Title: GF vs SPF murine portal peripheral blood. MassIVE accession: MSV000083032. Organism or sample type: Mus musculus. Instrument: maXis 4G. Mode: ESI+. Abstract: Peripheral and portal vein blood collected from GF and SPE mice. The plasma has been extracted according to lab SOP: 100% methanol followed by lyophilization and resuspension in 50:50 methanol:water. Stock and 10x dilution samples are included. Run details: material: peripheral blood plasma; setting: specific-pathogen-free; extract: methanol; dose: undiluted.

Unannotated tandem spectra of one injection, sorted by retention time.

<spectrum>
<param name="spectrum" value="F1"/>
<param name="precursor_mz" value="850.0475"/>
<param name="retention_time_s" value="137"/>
<masses>807.999 850.047 809.006 675.977 245.932 234.963 511.960 319.933 687.742</masses>
<heights>100 17 14 13 7 6 5 4 4</heights>
</spectrum>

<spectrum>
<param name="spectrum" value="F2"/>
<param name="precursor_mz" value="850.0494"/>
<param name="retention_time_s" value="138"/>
<masses>808.000 809.009 850.044 675.978 693.990</masses>
<heights>100 11 10 7 4</heights>
</spectrum>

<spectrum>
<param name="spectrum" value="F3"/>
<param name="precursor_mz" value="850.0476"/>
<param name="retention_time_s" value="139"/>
<masses>808.002 809.007 850.042 563.978 662.275 657.732 451.955 485.227 675.980</masses>
<heights>100 22 19 8 4 4 4 4 4</heights>
</spectrum>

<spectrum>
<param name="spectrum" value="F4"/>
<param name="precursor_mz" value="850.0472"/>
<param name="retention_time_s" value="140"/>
<masses>808.003 850.046 808.997 675.997 807.923 229.802 656.436 235.989 695.984 583.965</masses>
<heights>100 20 11 11 6 5 4 4 4 4</heights>
</spectrum>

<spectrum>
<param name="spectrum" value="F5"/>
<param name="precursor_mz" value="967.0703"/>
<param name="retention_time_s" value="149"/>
<masses>922.000 923.024 562.356 446.977 793.796 297.833 413.952 594.746 707.718 769.060 115.037 292.907 605.891 677.981 824.523 390.765 478.817 829.785</masses>
<heights>100 19 15 15 14 13 13 11 11 11 11 10 9 8 8 8 8 8</heights>
</spectrum>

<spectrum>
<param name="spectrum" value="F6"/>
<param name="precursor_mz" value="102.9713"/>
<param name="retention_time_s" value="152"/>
<masses>84.961 102.970 85.066 85.965</masses>
<heights>100 31 13 5</heights>
</spectrum>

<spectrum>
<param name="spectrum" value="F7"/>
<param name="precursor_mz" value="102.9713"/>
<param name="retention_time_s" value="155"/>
<masses>84.961 79.018 100.028 84.939 102.970</masses>
<heights>100 12 9 7 6</heights>
</spectrum>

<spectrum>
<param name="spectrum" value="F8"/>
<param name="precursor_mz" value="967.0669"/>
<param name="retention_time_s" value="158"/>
<masses>921.998 565.961 922.983 787.845 481.918 440.692 622.642 125.031 346.762 459.817 851.939 307.887 391.926 454.948 563.967 337.940 413.038 123.059</masses>
<heights>100 17 15 13 13 13 12 11 11 10 10 10 10 10 10 10 10 9</heights>
</spectrum>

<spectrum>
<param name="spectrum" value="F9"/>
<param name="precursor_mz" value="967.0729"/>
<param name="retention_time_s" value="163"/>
<masses>922.013 923.008 227.923 789.983 841.925 749.159 119.093 211.067 246.925 657.396 944.474 758.830 924.033 320.944 319.924 440.719 225.919 431.937</masses>
<heights>100 25 16 16 15 13 13 13 12 12 12 12 12 11 11 11 11 11</heights>
</spectrum>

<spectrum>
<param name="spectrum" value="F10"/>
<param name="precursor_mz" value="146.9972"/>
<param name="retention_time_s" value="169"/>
<masses>118.067 119.068 105.068 128.952 84.962 117.058 128.989 108.033 130.055 133.962 129.058 88.952 130.967 110.979 123.965 145.082</masses>
<heights>100 31 16 15 12 12 12 12 12 11 9 9 9 8 8 7</heights>
</spectrum>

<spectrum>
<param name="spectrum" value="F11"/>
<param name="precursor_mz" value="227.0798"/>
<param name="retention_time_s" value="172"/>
<masses>227.080 200.920 208.180 113.965 143.941 157.018 105.937 157.977 181.950 182.054 85.060 112.039 77.006 179.961 98.962 154.962 164.947 96.005</masses>
<heights>100 19 16 14 13 13 12 12 12 12 12 12 11 11 11 11 11 11</heights>
</spectrum>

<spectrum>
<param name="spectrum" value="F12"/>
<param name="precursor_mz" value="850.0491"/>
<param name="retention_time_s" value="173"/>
<masses>807.998 808.995 205.094 850.041 146.061 188.071 676.022 675.969 99.885 697.656 523.963 445.045 648.828 234.958 655.974 314.009 789.995 118.066</masses>
<heights>100 30 29 17 16 16 10 8 8 8 7 7 7 7 7 7 7 6</heights>
</spectrum>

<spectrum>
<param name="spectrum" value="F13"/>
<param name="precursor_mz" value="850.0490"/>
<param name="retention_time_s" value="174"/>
<masses>808.000 809.009 850.051 205.097 159.092 675.984 227.078 245.935 248.914 188.073 228.913 189.074 810.000 158.867 341.027 451.949 244.039 261.084</masses>
<heights>100 41 28 19 15 13 12 11 11 10 10 9 9 8 8 7 7 7</heights>
</spectrum>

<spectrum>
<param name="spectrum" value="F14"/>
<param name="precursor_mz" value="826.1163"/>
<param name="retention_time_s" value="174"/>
<masses>622.029 188.071 205.098 623.035 146.061 189.077 269.936 540.005 206.103</masses>
<heights>100 38 34 12 10 8 6 6 4</heights>
</spectrum>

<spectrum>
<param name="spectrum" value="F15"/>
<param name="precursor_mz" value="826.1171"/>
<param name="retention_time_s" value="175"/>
<masses>622.030 188.071 205.099 623.034 146.059 393.973 290.926</masses>
<heights>100 34 32 22 9 5 4</heights>
</spectrum>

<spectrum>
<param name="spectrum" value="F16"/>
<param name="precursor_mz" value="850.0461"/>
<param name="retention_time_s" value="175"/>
<masses>808.004 205.098 188.073 675.989 227.927 850.058 809.016 228.906 189.074 546.118 307.068 810.009 260.862 248.914 470.111 274.032 420.106 422.941</masses>
<heights>100 30 19 19 14 11 11 10 10 9 8 8 7 7 7 7 7 7</heights>
</spectrum>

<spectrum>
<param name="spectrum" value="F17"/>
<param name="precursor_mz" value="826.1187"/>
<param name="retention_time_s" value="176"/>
<masses>622.030 188.070 205.099 623.028 146.060 540.001 477.980</masses>
<heights>100 37 36 11 7 5 5</heights>
</spectrum>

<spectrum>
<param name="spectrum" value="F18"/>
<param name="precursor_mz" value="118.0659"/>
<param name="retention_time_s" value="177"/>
<masses>118.066 90.048 96.997 113.063 92.059 87.044 100.080 99.047</masses>
<heights>100 2 1 1 1 1 1 1</heights>
</spectrum>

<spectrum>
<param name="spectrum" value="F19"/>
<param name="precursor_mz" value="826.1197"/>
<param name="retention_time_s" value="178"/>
<masses>622.028 188.072 205.096 623.034 146.060 189.074 227.929 206.105 558.019 269.936 540.000 475.989</masses>
<heights>100 38 32 18 10 10 7 6 5 5 5 4</heights>
</spectrum>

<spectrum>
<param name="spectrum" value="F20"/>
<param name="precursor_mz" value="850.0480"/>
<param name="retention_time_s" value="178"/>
<masses>807.999 809.003 188.070 206.099 227.084 245.934 227.931 399.008 164.935 681.084 583.538 627.088 205.095 500.065 411.934 414.820 828.364 409.184</masses>
<heights>100 28 23 22 18 12 10 10 8 8 8 8 8 8 7 7 7 7</heights>
</spectrum>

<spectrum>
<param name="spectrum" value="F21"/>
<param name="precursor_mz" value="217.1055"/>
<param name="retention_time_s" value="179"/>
<masses>217.105 193.002 165.008 85.028 211.011 100.992 154.943 140.103 147.065 119.001 132.980 136.930 146.061 151.935 183.141 183.020 137.008 155.066</masses>
<heights>100 30 14 14 11 8 7 7 6 6 5 5 5 5 5 5 4 4</heights>
</spectrum>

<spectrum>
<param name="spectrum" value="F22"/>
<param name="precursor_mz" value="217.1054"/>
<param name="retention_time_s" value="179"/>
<masses>217.106 193.002 146.056 142.012 137.016 95.020 164.993 84.962 119.004 182.882 159.066 145.019 162.034 176.998 147.001 195.021 172.139 181.064</masses>
<heights>100 40 11 11 11 10 10 10 10 10 10 9 9 9 9 9 8 8</heights>
</spectrum>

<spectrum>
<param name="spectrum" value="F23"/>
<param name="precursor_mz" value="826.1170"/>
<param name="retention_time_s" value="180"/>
<masses>622.026 205.101 188.072 146.061 623.035 206.104 477.980 141.086 227.087 393.971 670.565 822.378 589.549 564.012 611.800 771.840 80.949 750.309</masses>
<heights>100 65 42 29 26 21 12 10 9 9 9 8 8 8 8 8 7 7</heights>
</spectrum>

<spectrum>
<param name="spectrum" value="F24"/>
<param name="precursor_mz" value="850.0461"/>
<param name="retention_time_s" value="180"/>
<masses>808.001 850.046 809.000 227.927 245.932 431.950 173.995 423.017 551.170 611.004 243.068 369.681 185.948 170.993 677.045 267.065 568.125 659.986</masses>
<heights>100 20 19 13 11 9 8 7 7 7 7 7 7 6 6 6 6 6</heights>
</spectrum>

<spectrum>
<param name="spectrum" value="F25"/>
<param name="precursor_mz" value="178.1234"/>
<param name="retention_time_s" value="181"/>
<masses>178.123 119.049 120.055 157.036 165.982 156.036 131.003 127.017 136.931 160.077 172.953 84.960 140.952 121.029 154.945 123.046 130.985 132.008</masses>
<heights>100 43 25 23 17 16 16 14 14 11 11 10 10 10 9 9 9 8</heights>
</spectrum>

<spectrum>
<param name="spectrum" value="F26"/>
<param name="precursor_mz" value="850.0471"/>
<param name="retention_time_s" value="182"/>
<masses>808.002 809.001 850.051 245.934 236.963 810.017 359.945 227.930 714.920 212.916 549.264 155.001 299.931 248.913 374.018 651.414 510.749 565.479</masses>
<heights>100 30 17 11 9 9 7 7 6 5 5 5 4 4 4 4 4 4</heights>
</spectrum>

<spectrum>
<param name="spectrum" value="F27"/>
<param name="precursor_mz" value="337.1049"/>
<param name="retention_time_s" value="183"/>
<masses>337.104 173.019 273.981 189.086 136.069 151.026 330.196 249.080 214.859 295.144 218.940 213.025 218.883 132.084 214.086 249.764 308.915 84.081</masses>
<heights>100 17 16 16 14 14 13 12 12 11 11 11 11 10 10 9 9 9</heights>
</spectrum>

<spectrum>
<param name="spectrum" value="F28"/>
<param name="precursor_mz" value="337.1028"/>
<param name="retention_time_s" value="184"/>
<masses>189.094 335.260 291.110 286.023 142.941 116.986 125.073 205.102 114.066 135.079 313.163 335.070 335.156 248.044 86.060 133.033 226.154 273.966</masses>
<heights>100 70 57 52 44 40 39 39 37 37 37 35 35 34 33 33 32 32</heights>
</spectrum>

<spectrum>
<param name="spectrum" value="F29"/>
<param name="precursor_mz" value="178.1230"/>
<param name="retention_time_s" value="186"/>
<masses>178.121 150.017 160.077 139.009 119.051 149.011 176.053 82.983 128.987 131.929 131.004 149.962 161.075 99.004 159.960 75.025 102.972 173.039</masses>
<heights>100 31 28 18 18 16 16 15 14 13 12 11 10 10 10 10 9 9</heights>
</spectrum>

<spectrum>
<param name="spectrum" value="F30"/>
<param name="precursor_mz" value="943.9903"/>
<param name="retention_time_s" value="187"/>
<masses>943.997 616.890 443.983 637.740 753.742 491.867 711.980 466.126 742.767 377.428 436.113 674.924 679.761 734.058 514.064 477.385 363.975 274.909</masses>
<heights>100 21 20 17 16 15 15 13 13 13 13 13 13 13 12 12 11 11</heights>
</spectrum>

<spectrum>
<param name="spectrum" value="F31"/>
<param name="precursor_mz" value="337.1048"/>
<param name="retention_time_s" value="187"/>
<masses>337.107 189.086 162.060 181.087 314.209 208.894 163.057 278.996 126.023 132.067 261.072 116.050 216.063 335.096 326.116 118.052 313.897 202.031</masses>
<heights>100 75 37 24 19 12 12 12 11 11 11 10 10 10 10 9 9 9</heights>
</spectrum>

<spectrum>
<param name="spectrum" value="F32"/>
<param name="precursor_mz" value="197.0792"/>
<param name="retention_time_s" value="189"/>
<masses>197.083 146.980 117.052 119.086 101.986 113.968 124.046 134.028 188.932 76.041 156.033 152.117 138.055 160.024 191.036 153.055 143.001 136.929</masses>
<heights>100 23 18 17 17 17 15 14 14 13 12 12 12 11 11 11 10 10</heights>
</spectrum>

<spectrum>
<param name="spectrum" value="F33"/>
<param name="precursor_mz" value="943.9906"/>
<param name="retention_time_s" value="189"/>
<masses>943.993 443.277 639.440 650.873 356.129 878.676 594.219 719.352 488.948 705.374 604.276 571.062 922.047 439.058 540.077 739.356 298.101 537.092</masses>
<heights>100 13 13 13 12 12 11 11 10 10 10 10 10 10 9 9 9 9</heights>
</spectrum>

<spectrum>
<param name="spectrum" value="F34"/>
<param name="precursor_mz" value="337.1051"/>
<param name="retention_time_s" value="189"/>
<masses>162.056 189.087 337.104 120.080 137.053 261.132 181.086 270.035 234.138 236.052 136.936 287.091 310.100 154.068 178.087 162.899 129.102 187.054</masses>
<heights>100 72 50 42 31 25 22 13 10 10 9 9 9 9 8 8 8 8</heights>
</spectrum>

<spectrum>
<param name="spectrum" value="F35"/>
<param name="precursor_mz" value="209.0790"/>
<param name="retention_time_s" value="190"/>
<masses>209.080 84.962 192.102 105.034 131.054 191.114 183.082 149.018 109.067 125.987 184.126 188.020 134.030 163.945 118.008 151.039 185.978 190.952</masses>
<heights>100 24 16 14 14 11 9 9 9 9 9 9 8 8 7 7 7 7</heights>
</spectrum>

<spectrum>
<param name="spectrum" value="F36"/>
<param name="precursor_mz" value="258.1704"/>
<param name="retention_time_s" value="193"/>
<masses>258.169 123.117 240.120 200.130 195.968 182.081 180.086 158.978 194.090 176.000 129.056 196.047 234.004 207.056 131.003 136.931 193.051 213.106</masses>
<heights>100 23 10 8 7 7 6 6 5 5 5 5 5 5 5 5 5 5</heights>
</spectrum>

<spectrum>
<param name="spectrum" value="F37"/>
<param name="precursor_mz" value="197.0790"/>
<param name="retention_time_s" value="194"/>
<masses>197.079 123.042 165.043 123.965 99.081 117.040 157.020 183.022 150.015 98.982 166.090 185.057 174.900 82.065 133.969 126.954 152.063 121.025</masses>
<heights>100 23 15 13 12 12 12 11 10 10 9 9 8 8 8 8 7 6</heights>
</spectrum>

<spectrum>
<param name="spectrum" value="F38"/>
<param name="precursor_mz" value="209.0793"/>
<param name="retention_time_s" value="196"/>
<masses>209.079 125.989 185.057 149.062 122.087 191.064 150.059 189.925 131.003 143.995 134.064 141.099 135.064 144.954 190.088 199.889 203.087 167.010</masses>
<heights>100 23 12 11 10 10 10 10 10 9 8 8 8 8 8 8 8 7</heights>
</spectrum>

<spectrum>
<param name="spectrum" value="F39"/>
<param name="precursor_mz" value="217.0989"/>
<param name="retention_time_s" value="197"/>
<masses>144.082 217.099 130.067 128.989 133.928 145.084 98.069 193.004 116.056 146.996 154.011 162.007 165.007 125.992 139.032 152.965 129.053 139.007</masses>
<heights>100 27 23 19 14 13 11 11 10 10 9 9 9 8 8 8 8 8</heights>
</spectrum>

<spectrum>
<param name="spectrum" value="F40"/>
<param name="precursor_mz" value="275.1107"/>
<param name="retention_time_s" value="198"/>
<masses>275.112 205.984 166.057 218.052 215.991 97.072 142.999 254.948 222.042 191.875 199.036 101.096 105.029 201.042 169.090 246.051 273.173 248.943</masses>
<heights>100 29 26 25 23 21 20 20 20 19 19 17 17 17 17 17 16 16</heights>
</spectrum>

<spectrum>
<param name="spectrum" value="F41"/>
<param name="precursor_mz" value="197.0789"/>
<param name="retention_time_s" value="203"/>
<masses>197.082 123.043 118.031 189.047 124.047 154.946 139.036 110.006 162.058 137.060 84.960 142.964 144.081 178.061 131.949 173.969 172.946 171.026</masses>
<heights>100 33 16 16 15 15 14 14 14 13 12 12 12 11 10 10 10 9</heights>
</spectrum>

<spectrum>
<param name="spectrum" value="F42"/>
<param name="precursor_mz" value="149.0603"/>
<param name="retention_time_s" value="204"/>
<masses>149.060 121.035 111.023 105.033 118.047 122.023 87.046 132.005 128.988 84.046 108.990 103.057 84.960 102.977 107.949 118.982 131.927 107.048</masses>
<heights>100 15 12 9 8 8 7 7 6 6 6 6 5 5 4 4 3 2</heights>
</spectrum>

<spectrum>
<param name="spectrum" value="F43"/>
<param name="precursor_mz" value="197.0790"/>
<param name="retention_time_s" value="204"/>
<masses>197.081 123.043 156.953 193.048 170.979 175.030 191.002 137.009 83.010 179.001 139.096 154.938 163.931 176.983 143.083 180.066 178.073</masses>
<heights>100 32 20 16 15 15 15 14 13 13 12 12 12 11 9 9 5</heights>
</spectrum>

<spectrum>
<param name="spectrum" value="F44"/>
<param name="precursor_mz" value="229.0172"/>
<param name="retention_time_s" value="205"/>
<masses>149.061 186.957 229.016 128.948 135.950 204.965 206.978 153.049 202.059 177.009 85.064 187.994 147.044 104.055 152.070 220.255 221.230 145.930</masses>
<heights>100 47 31 15 14 12 11 11 10 10 9 8 8 8 8 7 7 7</heights>
</spectrum>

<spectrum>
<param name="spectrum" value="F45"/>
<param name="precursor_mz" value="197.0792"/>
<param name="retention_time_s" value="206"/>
<masses>197.079 162.063 185.045 149.020 84.016 97.022 98.985 141.033 83.011 169.993 137.100 139.036 90.952 127.019 163.059 187.032 123.041 150.101</masses>
<heights>100 16 13 12 11 11 10 10 10 10 9 9 9 9 8 8 6 5</heights>
</spectrum>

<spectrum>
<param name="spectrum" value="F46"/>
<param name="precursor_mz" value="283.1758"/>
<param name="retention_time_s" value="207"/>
<masses>283.174 133.086 89.062 177.113 222.107 196.003 155.041 232.053 100.077 121.099 206.934 122.993 209.081 161.985 101.002 108.124 218.978 99.083</masses>
<heights>100 67 65 53 22 19 14 14 13 13 13 13 13 12 12 12 12 11</heights>
</spectrum>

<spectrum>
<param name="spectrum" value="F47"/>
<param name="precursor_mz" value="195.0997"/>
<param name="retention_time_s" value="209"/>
<masses>195.099 136.045 135.043 89.061 182.032 136.000 111.081 134.987 152.951 167.973 110.964 149.011 170.962 177.997 171.956</masses>
<heights>100 10 8 6 5 5 4 4 4 4 4 4 4 3 3</heights>
</spectrum>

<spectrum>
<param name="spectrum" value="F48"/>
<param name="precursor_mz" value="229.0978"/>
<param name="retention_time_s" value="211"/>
<masses>229.100 211.086 160.076 147.094 181.946 171.102 141.955 159.070 158.959 212.082 186.950 188.050 196.066 222.972 184.079 105.034 168.070 179.960</masses>
<heights>100 32 25 12 12 11 9 9 7 7 7 7 7 6 6 5 5 5</heights>
</spectrum>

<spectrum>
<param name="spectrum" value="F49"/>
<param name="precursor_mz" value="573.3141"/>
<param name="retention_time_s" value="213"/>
<masses>573.314 209.145 556.287 320.154 417.205 270.157 409.216 453.832 231.946 459.976 167.013 418.197 408.242 175.100 518.093 535.509 382.049 478.111</masses>
<heights>100 14 13 12 10 9 9 9 9 8 8 8 7 7 7 7 7 7</heights>
</spectrum>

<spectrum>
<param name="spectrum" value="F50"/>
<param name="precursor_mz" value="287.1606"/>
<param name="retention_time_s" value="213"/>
<masses>120.082 254.160 166.087 195.112 167.118 176.112 192.114 209.141 223.106 157.112 162.115 112.088 151.124 255.165 194.128 211.140 124.085 248.174</masses>
<heights>100 61 41 22 20 9 9 9 8 8 8 7 6 6 6 5 5 4</heights>
</spectrum>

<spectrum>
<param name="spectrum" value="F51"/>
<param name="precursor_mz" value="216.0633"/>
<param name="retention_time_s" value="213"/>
<masses>216.062 174.987 151.156 115.076 137.077 193.947 128.051 125.027 109.088 84.958 146.996 192.996 133.172 177.165 190.087 193.084 203.042 187.027</masses>
<heights>100 18 15 14 13 12 12 10 10 10 10 10 9 9 9 9 8 8</heights>
</spectrum>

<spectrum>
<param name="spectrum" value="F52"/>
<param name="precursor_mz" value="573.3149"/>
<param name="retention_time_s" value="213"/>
<masses>573.310 320.165 380.140 163.061 408.237 514.223 394.086 399.965 181.885 294.115 112.086 316.868 420.480 425.010 487.067 169.133 206.017 148.043</masses>
<heights>100 17 12 11 10 10 9 9 8 8 8 8 8 8 8 8 8 7</heights>
</spectrum>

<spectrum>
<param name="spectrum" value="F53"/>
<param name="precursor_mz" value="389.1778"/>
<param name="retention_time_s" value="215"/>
<masses>389.179 194.084 197.074 325.103 129.053 159.084 168.032 181.937 216.072 219.011 166.085 310.093 342.113 76.038 91.058 205.070 229.946 264.082</masses>
<heights>100 31 14 12 9 9 9 9 9 9 9 9 8 8 8 7 7 7</heights>
</spectrum>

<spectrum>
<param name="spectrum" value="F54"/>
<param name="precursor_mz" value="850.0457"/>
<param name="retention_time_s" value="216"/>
<masses>807.999 808.988 675.984 850.045 315.139 809.997 208.863 773.795 655.976 225.931 293.923 232.921 315.171 230.152 273.074 293.124 317.939 752.419</masses>
<heights>100 15 13 11 7 7 6 6 5 5 5 5 5 5 4 4 4 4</heights>
</spectrum>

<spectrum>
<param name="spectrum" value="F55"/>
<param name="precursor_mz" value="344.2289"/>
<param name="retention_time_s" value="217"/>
<masses>327.202 133.086 89.061 177.113 171.097 328.208 221.139 239.146 132.093 157.085 329.218 206.085 267.156 101.941 186.988 280.031 304.910 184.986</masses>
<heights>100 46 36 21 21 16 12 8 6 6 6 5 5 5 5 5 5 5</heights>
</spectrum>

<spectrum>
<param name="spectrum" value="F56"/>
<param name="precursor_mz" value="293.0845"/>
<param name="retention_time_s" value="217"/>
<masses>293.083 266.056 251.964 130.052 246.976 252.970 242.185 194.140 214.073 230.860 115.022 204.965 86.099 201.867 253.103 145.056 283.027 133.991</masses>
<heights>100 11 10 10 10 9 8 8 8 8 8 7 7 7 7 7 7 6</heights>
</spectrum>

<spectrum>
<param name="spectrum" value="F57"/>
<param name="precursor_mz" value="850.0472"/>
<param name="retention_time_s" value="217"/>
<masses>808.003 809.021 850.057 675.983 245.938 319.938 451.948 807.923 228.913 155.085 299.923 335.109 433.901 235.986 247.002 243.943 359.941 712.475</masses>
<heights>100 24 16 9 7 7 6 6 6 5 5 5 5 5 5 5 5 5</heights>
</spectrum>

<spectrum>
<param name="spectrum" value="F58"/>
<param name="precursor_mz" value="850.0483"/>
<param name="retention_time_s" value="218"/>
<masses>807.997 808.999 245.941 676.002 850.040 655.967 679.896 212.919 353.000 571.143 474.867 824.398 214.907 583.972 816.364 807.549 684.839 209.947</masses>
<heights>100 28 13 11 10 10 7 7 6 6 6 5 5 5 5 5 5 5</heights>
</spectrum>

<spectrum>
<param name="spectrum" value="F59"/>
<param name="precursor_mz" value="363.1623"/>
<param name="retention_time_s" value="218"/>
<masses>363.164 305.160 191.069 217.997 193.090 190.055 237.967 301.062 229.813 294.121 149.014 234.031 177.961 361.188 188.006 292.917 306.146 331.112</masses>
<heights>100 15 7 5 4 4 4 4 3 3 3 3 3 3 3 3 3 3</heights>
</spectrum>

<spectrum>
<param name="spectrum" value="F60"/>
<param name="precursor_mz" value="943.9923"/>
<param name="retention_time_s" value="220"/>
<masses>943.991 423.417 939.618 878.990 85.028 573.980 287.119 718.846 422.873 545.932 664.703 732.373 780.911 143.082 325.140 503.110 941.637 549.140</masses>
<heights>100 23 23 22 21 20 19 19 19 18 17 17 17 17 17 17 17 16</heights>
</spectrum>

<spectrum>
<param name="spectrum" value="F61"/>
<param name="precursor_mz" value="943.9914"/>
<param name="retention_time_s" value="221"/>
<masses>943.989 86.062 287.946 313.206 397.149 559.839 660.587 691.799 841.062 753.906 148.113 903.214 223.076 870.629 693.535 801.821 80.944 356.208</masses>
<heights>100 18 17 16 16 14 14 14 13 13 13 13 12 12 12 12 12 12</heights>
</spectrum>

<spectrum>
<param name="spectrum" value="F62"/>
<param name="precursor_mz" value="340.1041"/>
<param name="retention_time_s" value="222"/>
<masses>164.072 340.100 165.075 122.062 85.031 101.026 160.040 162.057 113.030</masses>
<heights>100 34 14 8 5 5 5 4 4</heights>
</spectrum>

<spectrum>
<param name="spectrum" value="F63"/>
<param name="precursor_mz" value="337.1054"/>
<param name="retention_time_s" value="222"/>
<masses>164.071 337.105 162.056 315.147 245.008 99.009 118.065 171.032 317.121 214.102 149.013 191.030 276.226 107.049 325.866 179.953 230.061 157.076</masses>
<heights>100 64 14 10 8 8 8 8 8 8 7 7 7 7 7 6 6 6</heights>
</spectrum>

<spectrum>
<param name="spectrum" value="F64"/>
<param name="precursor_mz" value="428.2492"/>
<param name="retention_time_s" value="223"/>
<masses>411.223 110.071 87.043 412.216 204.855 226.900 129.050 171.023 264.911 234.074 287.160 262.101 357.707 412.248 138.064 288.022 360.034 393.212</masses>
<heights>100 15 13 12 12 12 11 11 11 10 10 9 9 9 9 9 9 9</heights>
</spectrum>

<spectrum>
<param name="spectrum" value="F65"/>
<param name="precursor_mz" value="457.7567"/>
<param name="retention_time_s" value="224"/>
<masses>442.240 101.073 335.188 84.045 246.146 240.100 340.147 183.115 343.703 228.137 443.237 169.107 399.223 370.260 335.687 229.122 118.084 344.204</masses>
<heights>100 93 81 50 39 31 28 24 24 20 16 15 15 14 14 13 12 12</heights>
</spectrum>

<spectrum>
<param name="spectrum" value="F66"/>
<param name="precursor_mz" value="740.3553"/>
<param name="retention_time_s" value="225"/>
<masses>740.363 129.104 530.048 630.030 548.170 690.002 397.036 158.082 284.160 216.065 527.296 728.824 662.196 662.335 731.835 331.228 601.624 677.790</masses>
<heights>100 40 22 20 20 20 18 18 17 17 16 16 15 15 15 14 14 14</heights>
</spectrum>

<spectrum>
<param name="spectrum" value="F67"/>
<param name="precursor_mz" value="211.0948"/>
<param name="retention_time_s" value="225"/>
<masses>211.094 123.044 183.011 80.947 140.030 150.009 97.110 128.995 125.983 147.039 192.069 203.065 107.084 123.025 88.952 205.038 148.110 192.015</masses>
<heights>100 65 20 16 16 16 15 15 14 13 13 13 13 12 12 12 11 11</heights>
</spectrum>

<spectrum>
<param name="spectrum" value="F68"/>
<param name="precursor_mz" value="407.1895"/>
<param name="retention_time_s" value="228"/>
<masses>407.189 349.182 130.100 134.099 350.080 303.081 185.986 277.062 389.125 386.051 319.024 350.184 320.088 405.197 180.001 313.062 317.008 257.009</masses>
<heights>100 18 4 3 3 3 3 3 3 3 3 3 2 2 2 2 2 2</heights>
</spectrum>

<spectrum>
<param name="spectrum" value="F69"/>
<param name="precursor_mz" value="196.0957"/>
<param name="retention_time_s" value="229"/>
<masses>121.028 167.004 196.095 172.949 152.056 158.043 182.979 89.062 182.076 97.073 75.044 159.046 172.146 174.110 178.107 131.953 136.930 122.840</masses>
<heights>100 49 44 27 27 24 23 22 21 21 18 18 18 18 15 14 14 8</heights>
</spectrum>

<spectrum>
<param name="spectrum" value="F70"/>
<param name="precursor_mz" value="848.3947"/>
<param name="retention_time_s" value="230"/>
<masses>807.996 848.399 809.011 189.088 129.104 171.076 431.941 247.931 195.100 257.166 102.056 209.094 845.327 144.070 330.178 168.114 637.935 236.969</masses>
<heights>100 63 20 19 19 16 14 13 13 11 11 9 8 8 8 8 7 7</heights>
</spectrum>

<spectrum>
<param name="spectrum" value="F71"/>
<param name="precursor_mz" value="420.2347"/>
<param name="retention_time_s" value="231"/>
<masses>86.097 420.236 110.073 171.111 411.224 398.200 243.135 338.184 418.198 395.209 277.932 286.122 205.020 323.051 403.211 166.058 253.145 184.113</masses>
<heights>100 52 28 21 14 13 12 12 10 8 8 8 8 7 7 7 7 7</heights>
</spectrum>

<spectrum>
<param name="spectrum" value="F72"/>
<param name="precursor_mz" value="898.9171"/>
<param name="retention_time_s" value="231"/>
<masses>898.921 217.082 226.115 661.317 171.082 774.417 84.081 374.963 144.067 215.161 220.914 544.203 596.880 175.125 468.925 356.075 191.143 454.065</masses>
<heights>100 36 35 25 23 21 20 20 19 19 19 17 17 17 16 15 15 15</heights>
</spectrum>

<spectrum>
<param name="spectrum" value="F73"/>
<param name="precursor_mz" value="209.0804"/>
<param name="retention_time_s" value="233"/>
<masses>209.080 191.070 84.961 203.063 166.051 125.987 131.004 155.999 98.996 109.063 172.058 161.052 184.992 198.072 84.083 161.975 154.073 148.076</masses>
<heights>100 70 50 50 46 42 42 30 29 28 26 24 24 22 20 20 19 17</heights>
</spectrum>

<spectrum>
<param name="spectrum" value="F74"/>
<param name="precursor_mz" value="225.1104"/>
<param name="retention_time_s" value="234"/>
<masses>225.112 205.090 183.077 188.961 189.049 193.206 162.055 195.119 141.963 164.030 182.986 221.069 101.060 190.962 209.116 161.066 154.934 196.997</masses>
<heights>100 20 15 14 12 9 9 9 8 8 8 8 7 7 7 7 7 7</heights>
</spectrum>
